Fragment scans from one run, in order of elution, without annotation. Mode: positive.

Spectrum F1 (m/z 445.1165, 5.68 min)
strong (>30%): 429.105
medium (5-30%): 158.917 403.883 427.062
weak (<5%): 428.107 436.839

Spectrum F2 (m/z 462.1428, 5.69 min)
strong (>30%): 119.085 291.936 362.907 386.873 402.960 404.939 444.024
medium (5-30%): 120.088 133.064 205.954 233.930 268.922 274.876 292.890 298.976 309.948 344.892 367.916 368.865 385.921 420.970 426.994

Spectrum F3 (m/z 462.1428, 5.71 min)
strong (>30%): 367.867 444.010 445.027
medium (5-30%): 119.075 347.976 368.918 385.904 402.880 420.848 426.157 427.149 432.168 453.105
weak (<5%): 453.862

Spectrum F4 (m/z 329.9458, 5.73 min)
strong (>30%): 288.874 311.202 312.050
medium (5-30%): 254.015 313.012
weak (<5%): 252.065 252.985

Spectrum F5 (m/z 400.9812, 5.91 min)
strong (>30%): 383.146 384.140
medium (5-30%): 201.089 227.065 286.865 299.256 300.205 301.162 306.825 327.233 328.238 329.100 340.998 357.149 359.833 360.864 364.798 371.196 382.201 385.999 392.146 392.837

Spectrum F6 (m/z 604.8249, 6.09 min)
strong (>30%): 587.708
medium (5-30%): 491.071 586.360 588.358
weak (<5%): 574.207 596.302

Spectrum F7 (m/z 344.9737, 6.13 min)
strong (>30%): 327.085
medium (5-30%): 250.875 285.088 309.008 326.125 328.135 328.966 335.846

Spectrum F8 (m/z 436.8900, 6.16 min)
strong (>30%): 342.847
medium (5-30%): 323.005 324.885 360.939 418.375 419.089 420.043 428.378
weak (<5%): 395.945

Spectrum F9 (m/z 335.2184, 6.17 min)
strong (>30%): 265.139 335.216
medium (5-30%): 151.071 172.973 235.128 293.134
weak (<5%): 149.022

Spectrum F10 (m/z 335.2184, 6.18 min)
strong (>30%): 265.112 317.128
medium (5-30%): 221.095 223.154 233.007 263.083 276.996 289.250 291.150 293.952 299.250 307.314 318.100 319.115 326.925
weak (<5%): 195.122 205.026 240.995 275.155 293.087 303.025 325.771

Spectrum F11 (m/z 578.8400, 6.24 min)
strong (>30%): 158.901 464.929 537.930 560.370 561.243 562.106 570.612
medium (5-30%): 437.140 447.790 491.329 518.450 519.266 533.404 534.311 535.313 543.358 544.326 548.378 549.247 550.474 563.163 569.570

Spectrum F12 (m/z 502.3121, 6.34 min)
strong (>30%): 121.028 158.962 291.939 395.066 409.103 474.112 485.121
medium (5-30%): 119.084 181.996 356.993 357.985 385.877 385.916 461.839

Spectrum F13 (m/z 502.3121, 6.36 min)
strong (>30%): 460.844 461.855 484.148 485.118
medium (5-30%): 361.279 388.096 389.008 407.822 409.019 415.149 442.394 467.217 472.081 473.211 478.895 479.940 485.925 493.058 493.938
weak (<5%): 371.025 443.085 496.459

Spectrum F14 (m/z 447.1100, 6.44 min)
strong (>30%): 429.166 431.055
medium (5-30%): 119.020 174.878 333.030 343.094 403.392 405.795 406.893 411.211 417.195 428.257 430.062 437.958 438.871
weak (<5%): 158.905

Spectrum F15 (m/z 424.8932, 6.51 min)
strong (>30%): 158.926 407.125
medium (5-30%): 311.113 331.008 383.954 406.107 408.105
weak (<5%): 395.231

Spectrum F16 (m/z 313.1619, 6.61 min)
strong (>30%): 195.087 295.086
medium (5-30%): 239.123 255.078 267.193 271.124 296.096

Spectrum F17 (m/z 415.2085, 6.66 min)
strong (>30%): 119.026
medium (5-30%): 126.967 132.995 277.101 295.084 397.120 398.165

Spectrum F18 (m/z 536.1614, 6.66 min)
strong (>30%): 149.044 281.049 299.059 415.033
medium (5-30%): 167.054 221.083 223.062 239.093 341.016 344.973 359.025 520.914

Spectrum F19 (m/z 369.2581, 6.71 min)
strong (>30%): 255.138 299.139
medium (5-30%): 165.060 195.056 209.063 241.103 247.145 277.153 323.224 327.186 351.161 352.167
weak (<5%): 275.120 281.182 308.997

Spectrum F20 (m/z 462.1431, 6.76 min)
strong (>30%): 427.128 444.050 445.092
medium (5-30%): 367.972 403.027 420.949 432.245 453.043 453.749
weak (<5%): 418.316 426.109

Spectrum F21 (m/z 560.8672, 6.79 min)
strong (>30%): 158.959 531.266 542.333 543.240
medium (5-30%): 424.910 447.085 448.913 459.210 466.982 473.336 489.198 500.606 501.380 517.033 519.905 525.298 526.220 530.185 533.416 544.204 551.636 552.292

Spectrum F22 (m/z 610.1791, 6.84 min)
strong (>30%): 285.007 355.067
medium (5-30%): 149.044 221.082 239.093 281.048 299.059 344.972 400.982 415.033 418.990

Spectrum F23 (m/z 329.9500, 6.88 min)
strong (>30%): 288.956 311.176 312.113 313.110
medium (5-30%): 215.097 253.011 254.066 255.174 269.207 270.179 283.226 284.228 286.076 293.139 295.138 320.068 320.944 321.784
weak (<5%): 252.032 294.241 299.204 301.161

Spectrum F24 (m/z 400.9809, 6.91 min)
strong (>30%): 383.158
medium (5-30%): 195.066 201.084 255.159 283.154 287.079 299.237 300.176 301.163 311.138 327.149 329.015 355.235 359.980 365.254 371.315 373.212 382.294 384.154 385.973 390.339 392.473

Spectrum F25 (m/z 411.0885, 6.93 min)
strong (>30%): 393.229 394.122
medium (5-30%): 233.145 265.112 285.171 297.074 311.198 355.221 365.199 367.144 369.199 369.885 375.166 376.196 379.184 381.384 383.194 392.330 402.431
weak (<5%): 317.046 329.059 337.127

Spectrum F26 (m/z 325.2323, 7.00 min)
strong (>30%): 211.095 255.093
medium (5-30%): 165.030 209.057 279.150 290.190 307.122 308.225

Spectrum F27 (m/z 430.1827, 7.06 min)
strong (>30%): 119.085 120.088
medium (5-30%): 98.984 133.064 149.044 149.059 200.890 311.292 342.016 359.026 360.026

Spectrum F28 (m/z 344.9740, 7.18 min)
strong (>30%): 327.116
medium (5-30%): 285.094 299.131 309.118 326.143 328.129 328.931
weak (<5%): 301.193 313.171 315.116 317.026

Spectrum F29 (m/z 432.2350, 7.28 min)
strong (>30%): 320.902 322.912 414.158 415.171
medium (5-30%): 119.078 208.967 210.979 312.283 318.910 319.923 321.981 341.921 343.083 344.034 359.201 388.259 389.023 396.163 397.151 402.260 423.209 423.871

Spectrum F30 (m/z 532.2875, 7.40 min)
strong (>30%): 502.310 514.165 515.144 523.438
medium (5-30%): 391.289 411.125 412.126 418.089 445.239 451.114 472.270 484.465 488.235 490.753 491.875 496.995 501.342 504.134 509.831 516.111 522.470 524.423

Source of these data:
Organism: Homo sapiens
Acquired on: LTQ Orbitrap Velos
Preparation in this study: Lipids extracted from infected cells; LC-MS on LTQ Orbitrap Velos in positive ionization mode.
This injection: treatment: icSARS-CoV delta ORF6 mutant infection; method: lipidomics, positive ionization, LTQ Orbitrap Velos; strain: 2B4; material: cells; time: 48 h post-infection; dose: MOI 5
Title: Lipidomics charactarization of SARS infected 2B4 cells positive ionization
